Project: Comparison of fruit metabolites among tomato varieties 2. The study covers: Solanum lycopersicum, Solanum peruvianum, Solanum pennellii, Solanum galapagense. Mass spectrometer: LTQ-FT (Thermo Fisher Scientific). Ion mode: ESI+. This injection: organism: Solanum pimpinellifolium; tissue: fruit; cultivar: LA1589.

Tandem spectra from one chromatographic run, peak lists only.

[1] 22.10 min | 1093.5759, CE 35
1033.3839, 100
1075.5173, 9
1015.5852, 3

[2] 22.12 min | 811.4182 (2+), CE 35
736.9603, 100
680.3195, 37
788.5443, 16
1165.5906, 14
723.0113, 11
793.7468, 10
681.0707, 10
666.5722, 9
1164.5637, 7
1222.5337, 6
1066.5884, 5
738.0270, 5
728.1946, 5
665.9308, 5

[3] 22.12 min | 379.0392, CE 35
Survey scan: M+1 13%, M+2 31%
310.9466, 100
309.9457, 33

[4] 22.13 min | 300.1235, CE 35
290.8620, 100
282.2307, 96
286.2911, 64
180.2146, 54
179.0629, 50
254.1813, 46
285.2838, 43
255.2338, 38
272.2338, 26
223.9584, 24
206.1797, 23
240.0397, 18
186.0862, 18
137.1761, 18

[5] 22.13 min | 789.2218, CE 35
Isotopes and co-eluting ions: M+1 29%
251.1531, 100
273.1133, 18
539.0825, 12
521.0992, 8
315.0713, 6
627.0629, 5
770.3454, 5
502.9922, 4
381.0586, 3
249.2492, 3
267.0610, 3
771.1567, 3
401.2535, 3
659.8217, 3

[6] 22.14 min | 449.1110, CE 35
287.1425, 100
430.6982, 21
329.0661, 15
431.3160, 14
442.7768, 11
195.1837, 10
196.1015, 7
412.4129, 6
433.3386, 6
269.0542, 5
288.2881, 5
421.1778, 5
167.1473, 5
417.1497, 5

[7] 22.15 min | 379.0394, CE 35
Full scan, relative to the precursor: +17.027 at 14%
310.9619, 100
310.0576, 42

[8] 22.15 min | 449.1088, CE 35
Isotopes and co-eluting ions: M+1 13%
286.9589, 100
431.0877, 41
313.3637, 15
201.0572, 11
413.3575, 8
211.0761, 5
381.1307, 4
329.2287, 4
403.3947, 4
147.1836, 4
395.2609, 4
194.9524, 4
168.1368, 4
379.1985, 4

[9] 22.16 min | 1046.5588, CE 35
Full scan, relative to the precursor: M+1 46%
1028.5377, 100
914.5881, 7
1029.3677, 4
1027.8636, 3
428.3406, 2
884.3776, 2
435.3040, 2

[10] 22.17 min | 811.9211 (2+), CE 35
737.4788, 100
736.7456, 45
681.0209, 41
680.3397, 37
789.0247, 32
1165.5991, 17
1166.5642, 16
666.9864, 13
723.5234, 13
794.2144, 12
1223.5718, 8
802.6782, 8
666.2442, 8
1164.5074, 7

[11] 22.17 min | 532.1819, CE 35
284.1774, 100
386.1979, 46

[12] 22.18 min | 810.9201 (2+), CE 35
736.5545, 100
680.0298, 53
1164.4773, 17
722.5913, 16
787.7622, 14
666.1390, 13
737.4107, 13
1165.5255, 10
788.4830, 9
1221.4919, 9
793.5080, 9
1065.4574, 8
680.9443, 5
801.6105, 5

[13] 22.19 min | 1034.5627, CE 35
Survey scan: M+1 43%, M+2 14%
1016.4712, 100
416.4504, 7
902.5815, 6
578.4446, 5
398.3901, 4
872.4637, 2
1017.4656, 2

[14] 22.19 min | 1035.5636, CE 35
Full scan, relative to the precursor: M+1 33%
1017.5525, 100
903.4510, 6
416.3948, 4
417.4526, 3
579.4429, 3
1018.6001, 3
398.3334, 2
399.4407, 2

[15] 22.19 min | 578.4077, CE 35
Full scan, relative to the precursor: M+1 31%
560.4176, 100
561.3737, 4

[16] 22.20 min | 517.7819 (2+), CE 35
436.4656, 100
499.4453, 84
384.3283, 72
355.3312, 65
473.5007, 48
433.8499, 45
458.2245, 38
570.9907, 36
457.1359, 35
498.8240, 33
338.9041, 32
356.2723, 31
346.3042, 29
213.1201, 26

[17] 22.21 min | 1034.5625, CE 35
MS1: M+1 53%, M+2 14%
1016.5410, 100
416.4111, 7
902.4093, 5
578.4802, 4
398.4456, 3
872.5785, 2

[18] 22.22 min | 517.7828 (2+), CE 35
499.3044, 100
473.1407, 33
384.3747, 31
508.4228, 22
355.1884, 22
356.2928, 20
481.3129, 20
762.2443, 19
486.0040, 18
309.1815, 18
500.3896, 18
387.1902, 14
414.0660, 13
435.0795, 13

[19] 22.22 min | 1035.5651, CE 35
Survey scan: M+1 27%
1017.4633, 100
903.6641, 4
416.3890, 4
579.4587, 3
873.3890, 3
399.4691, 2

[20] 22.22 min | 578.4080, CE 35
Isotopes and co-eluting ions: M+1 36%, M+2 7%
560.4229, 100
255.2481, 14
561.5372, 4

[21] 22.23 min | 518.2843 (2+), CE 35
500.2927, 100
355.8833, 55
508.9440, 42
430.1241, 41
458.8606, 36
437.2025, 30
273.2892, 28
383.2365, 26
308.2149, 21
435.7107, 21
317.7762, 21
490.1300, 21
464.0083, 21
427.7477, 19

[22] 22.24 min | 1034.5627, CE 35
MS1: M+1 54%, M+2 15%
1016.5083, 100
416.3734, 6
902.6274, 5
578.3790, 4
872.5200, 2

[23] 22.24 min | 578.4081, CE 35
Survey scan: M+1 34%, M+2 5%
560.4533, 100
255.3144, 13
561.4532, 4

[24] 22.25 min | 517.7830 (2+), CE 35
499.3675, 100
473.3024, 69
500.1774, 43
391.9547, 41
506.6257, 39
481.8914, 36
701.8356, 36
371.3347, 30
299.3549, 26
356.5102, 26
457.6824, 26
505.9391, 26
776.3475, 25
436.1035, 24

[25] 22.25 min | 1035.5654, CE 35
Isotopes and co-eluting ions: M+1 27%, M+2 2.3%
1017.4935, 100
903.5651, 5
417.3696, 4
416.4146, 4
579.3862, 3
578.4225, 2

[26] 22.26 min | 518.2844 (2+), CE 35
500.0856, 100
459.1828, 56
411.1740, 42
457.0974, 39
702.2050, 39
458.5095, 34
356.2509, 28
308.1356, 22
440.5385, 20
474.0760, 19
453.9398, 19
502.0889, 19
428.1437, 18
436.6445, 17

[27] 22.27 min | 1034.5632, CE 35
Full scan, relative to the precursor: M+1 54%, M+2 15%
1016.4789, 100
416.4547, 6
578.4279, 4
902.5697, 4
398.4879, 4
1017.4703, 3
872.5388, 2

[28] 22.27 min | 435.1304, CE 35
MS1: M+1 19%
273.0971, 100

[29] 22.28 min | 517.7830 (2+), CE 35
499.1992, 100
500.0600, 79
384.1220, 67
356.2255, 63
458.4943, 61
428.4254, 53
436.3885, 53
459.1667, 48
473.2743, 47
411.1290, 34
441.0089, 26
471.2708, 25
662.2957, 24
454.4023, 24

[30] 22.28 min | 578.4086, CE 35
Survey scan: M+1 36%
560.4418, 100
255.2375, 14
561.4318, 5

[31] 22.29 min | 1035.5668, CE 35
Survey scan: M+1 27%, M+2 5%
1017.5010, 100
903.4531, 4
417.4498, 3
579.6116, 3
416.3885, 3
399.4414, 3

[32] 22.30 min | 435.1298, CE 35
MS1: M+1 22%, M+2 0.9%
273.0904, 100

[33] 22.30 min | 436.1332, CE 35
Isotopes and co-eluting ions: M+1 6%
274.0882, 100
273.0976, 38

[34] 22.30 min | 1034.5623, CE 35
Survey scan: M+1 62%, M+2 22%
1016.4714, 100
902.5216, 6
416.3499, 6
578.3538, 5
398.4443, 4
872.4026, 3

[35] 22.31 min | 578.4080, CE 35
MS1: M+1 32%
560.4055, 100
255.1973, 14
561.5236, 3

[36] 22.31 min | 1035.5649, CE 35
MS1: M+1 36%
1017.4847, 100
903.6610, 4
579.5456, 4
417.4268, 3
873.4253, 3

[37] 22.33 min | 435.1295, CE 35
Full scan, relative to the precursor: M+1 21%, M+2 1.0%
273.0635, 100

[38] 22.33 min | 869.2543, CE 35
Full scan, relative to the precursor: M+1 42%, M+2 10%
807.3537, 100
671.7508, 73
833.3118, 72
641.0032, 67
836.1602, 61
349.0922, 60
612.7631, 51
794.8696, 51
737.0012, 50
659.3643, 48
707.3641, 47
825.1293, 42
434.8402, 41
706.0729, 39

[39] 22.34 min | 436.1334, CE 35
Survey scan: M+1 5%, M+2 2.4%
274.0871, 100
273.0942, 45

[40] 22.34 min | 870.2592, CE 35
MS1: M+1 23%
852.4704, 100
708.2727, 79
851.3132, 65
646.0745, 34
719.5552, 27
698.8941, 26
622.3641, 23
706.3229, 22
273.0923, 21
740.0313, 20
375.1748, 20
644.3080, 18
554.1686, 18
364.0134, 17

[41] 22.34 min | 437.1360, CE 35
275.0784, 100
273.0891, 52
274.0938, 46
419.0221, 4

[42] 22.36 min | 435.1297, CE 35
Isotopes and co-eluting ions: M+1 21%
273.1129, 100

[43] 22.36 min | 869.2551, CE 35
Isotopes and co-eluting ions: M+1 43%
833.3174, 100
851.1294, 96
738.4974, 82
705.1786, 67
727.7667, 63
415.8887, 58
693.2833, 36
552.3920, 33
707.6989, 33
730.3967, 30
489.5031, 26
699.1556, 22
721.6009, 21
504.8907, 20

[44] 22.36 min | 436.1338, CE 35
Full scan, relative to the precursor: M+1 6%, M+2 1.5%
274.1057, 100
273.0779, 40

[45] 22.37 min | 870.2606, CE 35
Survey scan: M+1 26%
852.3420, 100
851.5263, 48
826.2186, 38
815.5079, 31
701.3906, 29
837.5623, 24
823.8745, 21
708.2610, 20
820.3165, 17
575.1371, 16
689.0580, 13
707.0095, 12
484.4088, 11
454.3466, 11

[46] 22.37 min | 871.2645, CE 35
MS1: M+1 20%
546.4615, 100
709.2553, 82
853.4994, 65
437.5264, 54
587.5302, 46
690.4498, 46
509.3127, 40
673.3113, 32
835.4825, 30
827.3547, 28
809.0405, 25
567.1153, 20
654.8469, 18
824.1926, 16

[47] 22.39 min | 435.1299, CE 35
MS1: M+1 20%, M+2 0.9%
273.1240, 100

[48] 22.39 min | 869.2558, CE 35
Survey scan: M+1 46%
706.9551, 100
850.9279, 92
544.7817, 62
749.5746, 60
504.1795, 49
373.3607, 44
474.0895, 43
273.0879, 42
764.3100, 41
767.4365, 38
794.9868, 37
545.4108, 36
851.7258, 35
686.0620, 32

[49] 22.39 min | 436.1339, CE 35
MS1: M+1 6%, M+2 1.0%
274.1151, 100
273.0987, 43

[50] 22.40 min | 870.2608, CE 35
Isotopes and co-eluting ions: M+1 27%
708.4148, 100
707.3792, 94
851.5506, 90
740.0216, 56
427.2042, 45
801.1114, 40
435.2277, 38
375.4151, 29
487.4374, 28
835.3016, 24
676.8362, 21
852.5091, 20
723.2137, 20
785.0510, 19

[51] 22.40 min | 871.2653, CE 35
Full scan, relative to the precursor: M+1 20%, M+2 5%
784.4773, 100
853.3254, 45
353.3075, 41
618.2115, 41
834.3892, 40
837.5447, 38
656.7969, 37
708.9946, 34
301.1595, 34
816.4540, 34
852.5087, 34
809.0846, 31
475.0074, 28
697.7877, 28

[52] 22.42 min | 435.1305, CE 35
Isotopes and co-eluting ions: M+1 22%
273.0724, 100

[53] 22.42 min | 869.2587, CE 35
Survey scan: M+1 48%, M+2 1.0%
851.4506, 100
707.1624, 80
621.3243, 45
570.8552, 35
706.0179, 33
787.5410, 27
657.5466, 26
411.2768, 26
837.0834, 22
834.1762, 21
603.0621, 20
833.0656, 18
559.1956, 18
841.2143, 17

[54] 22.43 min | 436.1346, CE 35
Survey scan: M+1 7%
274.1047, 100
273.1305, 42

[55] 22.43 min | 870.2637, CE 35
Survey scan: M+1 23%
621.7308, 100
851.8546, 62
844.9618, 46
831.5615, 42
546.2794, 29
415.2215, 26
690.2710, 21
750.3665, 21
775.3631, 19
470.5086, 19
722.7789, 16
706.8157, 16
591.3746, 15
726.5851, 15

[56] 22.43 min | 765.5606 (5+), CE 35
927.8493, 100
923.5390, 41
899.6409, 24
903.2001, 13
931.0349, 13
920.9715, 11
1199.1450, 11
919.0871, 10
742.4582, 9
895.3973, 9
1202.3884, 9
1164.9131, 8
1165.6144, 8
928.8003, 8

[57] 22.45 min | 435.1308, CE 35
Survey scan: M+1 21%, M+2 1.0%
273.0951, 100

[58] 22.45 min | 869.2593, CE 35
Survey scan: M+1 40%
794.1216, 100
851.4996, 96
803.5602, 61
747.3907, 58
706.9184, 46
743.7632, 36
837.4686, 36
671.2172, 34
759.5407, 32
779.3004, 31
749.4953, 29
707.6440, 28
465.2819, 26
684.8267, 25

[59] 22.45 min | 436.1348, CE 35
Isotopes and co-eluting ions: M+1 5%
274.1118, 100
273.1969, 49
418.0912, 2

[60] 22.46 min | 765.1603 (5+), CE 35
927.9294, 100
923.3528, 36
899.5018, 26
1165.1815, 18
920.9853, 15
930.8907, 13
895.3638, 10
919.0337, 10
924.0290, 10
736.7762, 10
903.3023, 9
1193.0317, 9
916.3812, 8
1199.2859, 8

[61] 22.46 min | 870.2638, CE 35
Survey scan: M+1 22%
852.3485, 100
708.1342, 28
741.2039, 24
565.0875, 21
604.0829, 18
528.5206, 17
352.0578, 15
804.2711, 13
740.0749, 13
522.9625, 13
855.3819, 11
399.6559, 10
724.4792, 10
626.6050, 9

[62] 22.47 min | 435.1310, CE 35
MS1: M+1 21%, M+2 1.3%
273.0747, 100

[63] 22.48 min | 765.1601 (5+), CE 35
927.9558, 100
923.7028, 32
899.5398, 18
1165.0312, 17
902.8311, 13
930.8498, 12
920.7338, 11
916.6920, 10
895.3040, 10
1199.3647, 10
1202.2859, 10
737.0917, 9
1188.0284, 7
739.0740, 7

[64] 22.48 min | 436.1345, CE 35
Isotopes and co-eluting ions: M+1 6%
274.1133, 100
273.1581, 46
418.1705, 2

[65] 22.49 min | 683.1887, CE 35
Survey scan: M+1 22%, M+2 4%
503.0637, 100
521.1063, 83
315.1477, 28
665.0983, 25
381.1652, 19
595.1519, 19
485.0689, 18
639.1583, 16
273.0735, 16
339.0748, 16
297.0524, 14
520.2574, 11
271.1414, 10
597.1173, 7

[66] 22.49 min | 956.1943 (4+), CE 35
1236.9507, 100
927.7974, 59
1198.9856, 42
1236.2756, 41
923.2962, 28
1230.7063, 14
1231.4211, 11
1203.9552, 10
1192.9503, 9
1238.0090, 9
920.4815, 8
924.0782, 7
1203.2083, 7
1165.0236, 6

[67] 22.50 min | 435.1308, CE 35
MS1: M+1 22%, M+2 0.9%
273.0788, 100

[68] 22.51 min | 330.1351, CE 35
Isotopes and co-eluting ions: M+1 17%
312.0911, 100

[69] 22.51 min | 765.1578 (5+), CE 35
927.9383, 100
923.5151, 46
899.5577, 21
920.7529, 18
1198.8979, 13
1165.2255, 12
902.6780, 12
922.9089, 11
930.7393, 10
742.6138, 10
736.8134, 10
919.0100, 8
903.4393, 8
1202.1826, 8

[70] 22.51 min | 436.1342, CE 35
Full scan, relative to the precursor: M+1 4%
274.0734, 100
273.0931, 52
418.0861, 3

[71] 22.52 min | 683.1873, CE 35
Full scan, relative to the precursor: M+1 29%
502.9594, 100
521.1752, 79
595.2818, 72
639.1868, 43
273.1631, 35
520.4021, 33
485.0150, 32
665.2669, 29
597.0211, 28
315.1279, 27
297.2083, 22
272.1716, 19
381.2158, 19
664.5859, 18

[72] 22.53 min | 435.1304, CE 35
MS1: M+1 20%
273.0954, 100

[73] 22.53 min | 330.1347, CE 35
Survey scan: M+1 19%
312.1394, 100

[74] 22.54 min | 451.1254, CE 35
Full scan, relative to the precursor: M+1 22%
289.0885, 100
433.1962, 16
347.0496, 14
325.1540, 13
304.1772, 11
323.0242, 11
201.2527, 10
331.1428, 10
255.2948, 9
372.0387, 8
404.3856, 8
305.3009, 7
392.9735, 7
403.2126, 6

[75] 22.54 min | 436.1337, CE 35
274.2031, 100
273.1119, 38
417.8983, 3

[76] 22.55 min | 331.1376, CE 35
313.1107, 100
271.1004, 24
195.0528, 20
284.9772, 12
253.0148, 11
295.1429, 10
288.9834, 9
321.8113, 7
263.7148, 6
300.7650, 6
223.0555, 5
245.1567, 4
288.1708, 4
177.1986, 3

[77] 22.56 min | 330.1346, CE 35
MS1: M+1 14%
312.0775, 100

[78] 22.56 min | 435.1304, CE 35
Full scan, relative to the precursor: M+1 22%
273.1105, 100

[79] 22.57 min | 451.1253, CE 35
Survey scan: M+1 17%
289.1144, 100
433.1841, 12
343.2864, 8
423.2081, 7
409.2670, 5
304.9629, 5
415.1339, 5
329.8834, 4
280.8957, 4
365.4019, 4
379.2826, 4
360.9682, 4
407.0969, 4
392.3701, 3

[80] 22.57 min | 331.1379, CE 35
313.1313, 100
195.1897, 33
252.8141, 25
271.1927, 24
285.2156, 14
254.7965, 14
321.7169, 11
297.1799, 8
177.2188, 8
287.0769, 6
303.0331, 6
183.2330, 6
314.1729, 5
247.3068, 5

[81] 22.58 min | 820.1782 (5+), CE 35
996.1255, 100
991.6359, 90
982.2920, 80
793.5450, 25
987.0043, 19
796.9911, 15
967.9136, 14
987.7569, 13
963.2900, 12
953.6526, 11
1271.1390, 10
788.1297, 8
959.3582, 8
789.9219, 7

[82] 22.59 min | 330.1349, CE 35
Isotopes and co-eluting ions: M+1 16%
312.1690, 100

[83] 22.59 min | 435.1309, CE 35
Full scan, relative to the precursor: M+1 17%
273.0734, 100
417.2046, 3

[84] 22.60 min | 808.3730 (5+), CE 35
981.8915, 100
977.4568, 36
953.6638, 23
785.6693, 13
973.2459, 10
782.0836, 9
949.1760, 9
975.0651, 6
984.7861, 5
1237.2606, 5
944.5311, 5
980.9995, 5
957.5671, 5
952.6785, 5

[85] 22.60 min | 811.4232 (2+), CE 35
736.7673, 100
680.2611, 54
737.4537, 37
788.5011, 20
1165.5249, 19
681.0473, 18
723.0315, 16
1164.5039, 11
666.3286, 11
1222.4807, 10
1066.4490, 9
794.1108, 8
728.0875, 8
1166.4675, 7

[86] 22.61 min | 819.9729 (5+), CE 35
995.9207, 100
982.6179, 78
991.9609, 66
991.2842, 41
981.9878, 40
996.6263, 35
987.4125, 34
793.6392, 29
1271.1172, 26
963.4248, 21
986.8054, 14
790.2368, 14
967.7070, 13
797.2253, 13

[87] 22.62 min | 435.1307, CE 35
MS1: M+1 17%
273.0525, 100
417.1096, 5

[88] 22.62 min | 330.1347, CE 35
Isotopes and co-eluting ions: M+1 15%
312.0969, 100
284.2752, 5
286.0750, 3
241.1744, 2
240.0800, 2

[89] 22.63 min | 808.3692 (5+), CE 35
981.9092, 100
977.4719, 36
953.4099, 28
785.6862, 19
974.8182, 10
957.3711, 9
1237.2083, 8
925.2183, 6
782.4451, 6
956.5639, 6
949.2710, 6
780.2003, 6
972.9283, 5
981.2523, 5

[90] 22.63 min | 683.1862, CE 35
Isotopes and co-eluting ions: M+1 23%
520.9079, 100
503.0214, 54
273.1716, 22
381.1285, 17
315.1107, 16
665.1058, 15
485.1605, 13
664.4620, 9
519.3627, 8
237.2079, 6
255.2684, 6
297.2526, 6
628.6360, 5
639.3262, 5

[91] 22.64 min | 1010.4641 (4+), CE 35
1308.5809, 100
981.8014, 74
977.3822, 42
1271.2424, 36
1302.8628, 30
1309.3173, 29
1275.4658, 15
974.5577, 13
1258.4529, 13
973.1716, 11
1231.2898, 10
1237.2263, 10
1297.0692, 9
975.2612, 7
